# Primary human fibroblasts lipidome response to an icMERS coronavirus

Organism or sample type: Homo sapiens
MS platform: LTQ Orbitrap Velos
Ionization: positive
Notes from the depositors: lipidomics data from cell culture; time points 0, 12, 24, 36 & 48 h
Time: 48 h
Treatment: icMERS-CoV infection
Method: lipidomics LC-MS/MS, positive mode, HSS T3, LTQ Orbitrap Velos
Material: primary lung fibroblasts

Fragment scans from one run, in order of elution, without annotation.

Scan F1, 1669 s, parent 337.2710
319.3719   100
301.3747   42
151.1564   18
291.1998   15
169.1200   11
235.7474   10
95.0560   10
292.2034   10
211.2272   10
97.0940   9
247.0822   8
197.2237   8
277.0460   8
111.1075   7
128.9113   7
193.2007   6
204.9542   6
281.3087   6
113.1088   5
309.2737   5
152.9873   5
275.3463   5
320.3146   5
225.2299   5
207.2037   4
203.2022   4
267.2708   4
112.0915   4
127.0728   4
109.0940   4
155.1471   4
147.1201   3
219.2448   3
121.0271   2

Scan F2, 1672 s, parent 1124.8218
1107.9304   100
1107.0938   10
385.4238   9
855.6023   8
1063.9631   6
529.4158   4
1019.7867   4
485.3428   4
661.3654   4
957.6396   3
799.8176   3
931.9438   3
399.2283   3
309.2462   2
441.3442   2
573.3991   2
397.2646   2
487.3830   2
1092.0806   2
844.1328   2
265.1317   2
869.6895   2

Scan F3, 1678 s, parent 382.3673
354.4235   100
364.3286   16
111.1445   2

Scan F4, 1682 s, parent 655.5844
638.3812   100
599.4772   32
610.7081   20
595.4503   19
637.5588   14
570.2903   14
245.1189   13
295.2456   13
597.6107   12
429.4873   12
596.5461   11
600.8655   10
366.1446   10
355.7738   10
281.2348   9
468.5523   9
594.5665   8
339.7651   8
571.5305   8
613.6340   7
398.4341   7
611.8137   6
535.4998   6
210.2103   6
341.2766   6
377.2552   6
333.3122   6
202.0894   6
357.3744   5
626.5190   5
624.8785   5
494.4328   5
579.5496   5
627.4085   5
309.2374   4
378.4610   4

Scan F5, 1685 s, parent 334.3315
317.3378   100
299.2785   20
316.3146   19
151.0432   11
238.2874   10
252.2369   9
263.9050   7
135.0854   6
236.1745   6
163.1305   6
226.1341   6
318.2661   6
193.0300   5
210.2672   5
123.0052   5
274.9100   5
278.2359   5
198.1300   4
276.3264   3
184.1679   3
208.2256   3
249.2197   3
212.8740   3
207.2032   3
212.1908   3
115.1098   3
224.2479   3
205.1787   2
168.0387   2
266.2940   2
273.2355   2

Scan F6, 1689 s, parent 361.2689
361.2689   100
359.2534   15
133.9950   13
305.0935   6
263.0464   5
329.2440   2
251.0471   1
90.9764   1
268.2997   1
192.1096   1
286.2195   1
191.1080   1
91.0538   1
287.2346   1

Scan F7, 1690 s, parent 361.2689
343.3853   100
305.1041   48
115.0703   37
344.3217   23
123.1131   18
351.9031   16
263.2906   15
109.1206   14
303.2436   14
301.1742   13
307.1398   13
85.0714   13
259.2758   12
167.1633   11
326.3127   11
244.2505   9
232.9983   9
127.0236   8
195.2104   8
151.0744   8
306.0957   8
155.1923   7
219.2614   7
135.0107   7
287.2997   7
149.0379   6
297.3568   6
207.1979   6
235.2970   6
251.0926   5
116.1234   5
316.1146   4
85.9974   4
147.1532   4
345.0723   4
101.0360   3

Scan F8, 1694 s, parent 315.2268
297.2437   100
117.0368   25
109.1118   21
296.3347   19
270.2857   18
177.0630   18
83.0640   18
189.1632   14
259.2448   14
231.2825   14
223.2539   13
298.2837   12
180.9109   11
193.1791   10
161.1836   9
217.2095   7
258.2347   7
187.1809   6
99.0820   6
203.1500   5
228.1610   5
256.9954   5
151.0100   5
227.1290   5
68.9727   4
156.0317   4
255.2785   4
195.1159   4
155.1154   4
287.1991   4
129.1637   4
280.1876   4
171.0131   3
111.0623   3
127.0953   3
190.1657   3

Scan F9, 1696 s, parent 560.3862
542.5673   100
543.4410   88
501.2842   37
473.3003   33
515.4117   29
459.4501   29
502.4472   28
504.5614   25
533.0955   25
497.3754   24
425.3787   24
415.3645   23
476.2757   21
517.9642   18
475.1324   17
455.4568   17
218.1443   17
525.5798   16
462.5605   16
426.2446   15
315.2647   15
401.2090   14
527.2396   14
456.7429   14
435.3897   14
422.6949   13
472.3853   13
189.0393   13
471.3687   13
269.0228   11
427.3655   10
317.3712   10
353.2884   9
375.3827   9
258.3126   9
481.2885   9

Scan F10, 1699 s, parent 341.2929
323.3671   100
267.2994   30
305.2429   19
326.0990   11
282.9214   7
193.1371   7
169.0991   5
179.0853   5
295.3614   4
197.0361   4
309.1520   4
263.2240   4
137.0357   4
299.2764   4
119.1109   4
242.2007   3
269.1533   3
113.1282   3
219.2257   3
324.1994   3
183.1177   2
212.2057   2
135.0260   2
151.1656   2
157.0860   2
190.1102   2

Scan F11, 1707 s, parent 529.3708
520.5162   100
521.5375   20
512.1671   7
511.4223   5
471.5126   4
393.4443   3
401.4226   2
473.4048   2
469.4279   2

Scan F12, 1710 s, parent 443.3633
426.3319   100
425.3423   79
387.3460   59
223.2188   30
324.3767   27
383.3770   19
434.9071   16
317.1205   14
300.3450   10
341.2421   9
398.2158   9
205.1919   8
385.4190   8
359.3072   8
380.2610   7
405.4094   7
318.6625   7
151.0224   6
370.2182   6
183.1017   6
369.3175   5
311.3600   5
239.1657   5
384.7418   5
395.6662   5
242.2758   5
185.1721   4
122.9104   4
402.4569   4
255.1966   4
388.3413   4
319.3170   4
161.0267   4
149.1415   3
169.0825   3
303.2864   3

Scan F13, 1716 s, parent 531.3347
475.5312   100
522.5367   89
513.6763   70
396.6913   55
426.5147   47
457.2996   45
487.4828   44
468.7169   43
398.3423   41
473.3828   40
471.4017   39
489.2814   38
446.5252   36
430.5120   35
486.3615   27
472.5653   26
345.3020   24
414.8923   23
388.3647   20
333.2147   19
449.1807   19
418.7216   18
405.2959   18
414.0729   18
303.3393   15
239.1613   15
343.7975   15
245.2350   14
419.4534   14
474.3412   14
365.3640   13
502.1006   13
342.3283   13
151.1669   13
411.3576   13
363.4326   12

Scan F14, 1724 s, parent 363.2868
345.3929   100
247.1459   78
307.2558   65
148.9798   40
132.8878   25
283.1847   15
195.1962   14
89.0741   13
251.1438   12
303.3304   11
317.3448   9
249.2903   9
218.1626   8
219.2436   8
176.1054   8
346.3556   7
123.0902   7
177.1134   7
237.2018   6
245.7435   6
213.2561   5
306.0937   5
109.0856   5
301.3515   5
209.0987   5
225.2152   5
113.0333   4
189.2162   4
121.0793   4
333.3021   4
321.3325   4
179.1255   4
111.1278   3
235.2637   3
97.1318   3
290.2256   3

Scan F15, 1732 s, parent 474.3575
195.1378   100
196.1413   71
419.2234   8
363.1637   5
151.1485   4
139.0760   3
168.1475   3
332.1949   3
109.1010   3
331.1937   3
149.1321   2
362.1638   2

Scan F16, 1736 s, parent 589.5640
306.3296   100
571.3955   17
572.4291   17
531.4131   15
530.3665   13
529.3930   12
580.3887   12
573.5769   10
196.2216   10
553.4019   8
478.4519   7
504.9349   7
532.9123   7
365.8104   7
507.2503   7
453.2101   6
502.5068   6
554.4221   6
339.4163   5
491.4420   5
459.3445   5
559.5746   4
546.3365   4
527.7461   4
408.1089   4
513.4417   4
289.3535   4
233.2084   3
515.5240   3
279.3073   3
547.4902   3
449.5264   3
517.2226   2
247.0417   2
526.6307   2
163.0403   2

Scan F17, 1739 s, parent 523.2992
401.2483   100
325.2854   50
117.0334   18
221.0514   14
193.0386   12
309.2130   8
505.3792   6
445.3679   3
463.5096   3
114.9553   2
297.1965   2

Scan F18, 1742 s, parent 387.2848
369.3624   100
324.3871   25
331.3318   22
325.3577   20
301.2856   20
317.3484   11
289.2583   9
233.2088   9
387.2816   9
295.3286   9
287.2624   9
303.3337   9
327.2195   8
378.3979   8
181.2174   7
179.0775   7
237.2028   7
370.3809   7
105.0635   6
162.9717   6
85.0593   6
97.0412   6
273.2227   5
123.0321   5
307.3739   5
315.2555   5
217.1043   5
121.0881   4
281.1888   4
195.1203   4
152.9971   4
352.4134   4
270.0395   4
261.1893   4
139.1659   4
364.3277   4

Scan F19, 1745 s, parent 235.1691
118.1076   100
217.2753   96
165.1446   21
179.1668   19
123.0983   19
193.1229   19
151.1220   14
175.1310   9
99.0331   8
189.2054   8
83.0776   8
113.0716   7
137.1605   6
97.0919   4
130.9157   4
192.0649   4
94.8921   4

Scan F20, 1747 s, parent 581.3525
563.4888   100
525.2947   37
564.5693   32
523.5139   30
255.1534   27
163.0212   26
521.3265   25
405.4589   24
423.4893   18
443.4189   16
441.2411   15
549.5932   13
528.4217   13
510.4927   13
535.5653   13
364.4151   13
522.5152   12
437.4957   11
344.2663   11
506.7571   11
352.2304   11
539.1898   11
363.3532   11
253.0659   10
551.5745   9
545.4791   9
503.4673   8
409.4907   8
464.6720   8
227.1714   8
501.3327   8
497.0862   8
519.3127   7
167.1042   7
333.4039   7
459.4203   7

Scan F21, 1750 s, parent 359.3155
191.1066   100

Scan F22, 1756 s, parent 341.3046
285.3048   100
267.2850   46
323.3748   36
137.0867   22
94.9759   20
123.0866   16
111.1239   12
109.1277   12
81.0871   12
125.1030   11
265.3218   6
326.0801   4
324.1988   4
325.1808   4
201.1976   3
139.0912   3
286.3143   3
191.1926   3
155.1298   3
103.0258   3
193.1916   3
177.1671   2
117.0397   2

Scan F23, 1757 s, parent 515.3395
459.2655   100
441.2545   35
403.2019   27
385.1938   5
347.1379   3
283.0285   2
173.0101   2
90.0400   2
163.9784   2
92.0411   2
115.8384   2
114.8807   2
324.2057   2

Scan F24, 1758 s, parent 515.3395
459.3529   100
441.4420   18
497.5173   12
455.4533   4
329.2576   3
498.3938   3
457.3084   3

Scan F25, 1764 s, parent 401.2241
401.2234   100
311.2941   25
345.1612   24
312.2977   6
289.0980   1

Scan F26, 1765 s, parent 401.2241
345.2715   100
312.3488   60
383.4176   23
365.4317   7
346.3149   6
341.1939   5
239.2844   5
193.2006   4
301.2271   4
338.2810   4
289.2309   3
300.3657   3
393.1009   3
359.2645   3
117.0125   3
179.2221   3
355.2663   3
233.1823   3
257.2963   2
313.1348   2
342.2874   2
327.3849   2

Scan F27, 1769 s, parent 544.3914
527.4573   100
526.3410   85
509.4712   74
488.4313   45
498.1855   31
499.7852   24
283.0933   24
397.3564   23
485.5002   22
484.4160   21
497.2858   18
457.3150   15
537.0063   11
153.9944   11
424.4712   10
458.0573   10
419.4209   9
333.3046   8
467.2118   8
491.0240   7
462.5001   7
496.3253   7
463.6555   7
358.4105   7
481.7759   7
528.5223   6
228.1061   6
516.6744   6
369.2574   6
139.0720   5
355.3726   5
322.4009   4
430.4179   4
483.1833   4
341.1537   4
133.0724   3

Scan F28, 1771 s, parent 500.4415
483.4978   100
482.4858   44
255.3053   43
455.2348   21
465.3461   15
442.3820   13
268.3356   12
300.3454   8
401.2994   8
370.1768   7
410.2775   7
193.1020   6
440.3458   6
438.4421   5
386.4521   5
209.1374   5
328.1785   5
218.1773   5
338.2183   5
391.3229   5
364.2835   4
227.0016   4
363.4337   4
225.1661   4
422.8375   3
197.9965   3
148.8512   3
376.4270   3
447.6989   3
211.1414   3
254.0827   3
424.3345   2
280.9795   2
297.3364   2
262.9937   2
217.1196   2

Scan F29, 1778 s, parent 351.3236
333.3480   100
315.3312   26
169.0909   12
239.2125   10
291.2704   9
293.2795   9
235.2450   8
111.1087   7
191.1701   7
139.1151   7
137.1088   7
165.1051   6
207.2400   6
123.1359   6
221.2381   5
334.1044   5
223.2374   4
181.1661   3
263.3269   3
151.1439   3
133.1540   3
149.0923   3
125.0690   3
322.2494   3
167.0930   3
283.3457   2
165.7955   2
129.1621   2
279.2067   2
277.2847   2
99.1073   2

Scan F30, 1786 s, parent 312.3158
295.3108   100
294.3447   20
199.1632   10
214.2299   7
242.2991   6
270.3310   5
276.2960   5
95.0782   4
235.2575   4
275.3062   4
252.0744   3
112.0236   3
206.2155   3
213.2430   3
122.0750   3
191.2153   3
110.1044   3
137.1274   3
154.1780   3
200.2336   3
152.1300   3
140.1722   2

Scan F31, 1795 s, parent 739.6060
399.2764   100
665.6339   97
721.6367   58
680.6603   52
381.2892   35
722.2731   34
654.4641   24
679.6537   23
695.5286   21
639.6348   21
647.8895   20
453.2993   18
650.3150   18
594.2748   16
642.3353   16
591.5790   14
433.2797   14
682.4068   13
708.8890   13
589.6932   11
539.6024   11
675.9515   11
641.6490   11
429.3560   10
567.3558   10
363.3012   9
443.2933   8
649.5988   8
489.3707   8
403.1882   8
655.8660   7
551.3113   7
487.2094   7
607.4468   7
379.3619   6
328.8615   6

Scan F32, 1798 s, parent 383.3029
383.3027   100
355.3759   4
354.3736   4
109.1012   1
127.1114   1
348.7443   1
337.0284   1

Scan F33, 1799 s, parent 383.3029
365.3444   100
341.3178   38
366.4384   13
153.1541   10
145.1637   10
267.3279   8
317.3129   8
169.0922   7
109.1235   7
203.1956   7
253.2429   7
337.2295   7
155.1385   7
163.1687   6
345.9350   6
326.3589   6
183.1802   6
127.0748   6
235.0203   6
217.2001   5
177.0326   5
137.0822   5
282.2809   4
268.2316   4
309.3381   4
268.9374   4
339.3506   4
251.2645   4
207.2596   3
189.2422   3
302.0034   3
356.7796   3
340.3811   3
325.3739   3
369.3192   3
113.0102   3

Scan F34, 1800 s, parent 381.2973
363.3986   100
123.1134   28
235.2761   22
345.3936   16
109.0276   15
261.2650   13
221.2052   11
245.1846   11
151.1065   8
339.3608   8
315.3709   6
362.2701   6
251.2438   6
223.1138   5
139.0963   5
85.0231   5
353.4330   5
111.1319   5
167.1233   4
164.1041   3
311.3721   3
153.9060   3
153.0912   3
237.2282   3
179.1929   3
195.0373   3
113.1117   3
137.0799   2
185.0557   2
155.1030   2
98.9584   2
135.1059   2
281.1737   2

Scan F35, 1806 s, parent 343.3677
311.2846   100
287.3284   61
325.3875   36
293.3380   27
283.3236   16
273.1904   13
97.0872   13
98.0142   11
81.0401   10
298.3345   10
187.2199   10
229.1653   9
123.1129   9
109.1282   9
241.2873   8
249.1548   7
215.1997   7
110.1448   7
96.1203   7
124.0508   7
175.0931   7
233.2031   7
199.1484   6
267.3360   5
137.1268   5
299.2869   5
138.1564   5
301.2576   5
211.1533   5
245.2354   4
285.3379   4
314.1873   4
201.2457   4
223.2485   4
163.0815   4
221.2636   4

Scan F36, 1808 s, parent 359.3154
119.0857   100
145.1011   89
131.0853   70
93.0699   68
147.1169   67
121.1010   64
107.0857   64
159.1181   59
342.3052   48
161.1319   47
157.0991   43
255.8442   39
157.9153   37
193.1062   36
120.8597   35
160.9989   34
277.2193   34
266.2641   34
260.1664   31

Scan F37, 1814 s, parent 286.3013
269.3042   100
210.1402   44
202.2153   42
244.2675   36
266.2751   33
187.1829   29
188.2103   26
204.1360   21
226.2550   20
177.1083   18
118.1462   16
201.2501   15
218.2321   14
98.0521   13
216.0912   13
212.1688   12
167.1233   12
123.1093   11
248.2157   10
128.0629   10
135.1725   10
196.1495   10
102.0773   9
223.2642   9
213.2304   9
241.0213   9
186.1967   8
101.0784   8
228.2748   7
117.0682   7
243.2808   7
258.1003   7
209.1424   7
238.1598   6
95.0488   6
184.9512   6

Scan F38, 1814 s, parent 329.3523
98.9838   100
329.3559   24
311.3133   14
209.0960   13
226.8857   13
189.1270   9
268.2622   8
321.2644   8
154.1487   7
285.2720   6
92.0648   6
120.9358   6
204.1965   6
285.3363   6
117.0884   5
204.9430   5
186.0119   5

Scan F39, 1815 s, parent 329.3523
252.9822   100
251.0347   50
311.3266   48
268.3351   29
175.0272   14
209.1255   14
273.2917   13
137.0917   10
312.2752   10
269.1684   9
132.0925   8
259.2488   7
292.3492   5
212.8817   5
245.2431   5
135.1289   4
252.1134   4
231.2747   4
158.0453   4
183.2166   4
123.0833   3
227.1757   3
223.1125   3
177.0041   3
109.1455   3
270.2699   3
124.9807   3
133.0724   2
244.2036   2
85.0872   2

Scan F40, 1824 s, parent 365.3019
347.3169   100
329.3365   13
307.3165   8
179.2166   5
348.3523   5
291.2187   5
155.1254   4
209.1869   3
135.1645   3
335.0186   3
350.7860   3
323.3583   3
111.1405   3
109.1209   3
191.2267   3
138.9885   3
205.2036   2
147.1797   2
322.1349   2
165.1038   2
123.1179   2
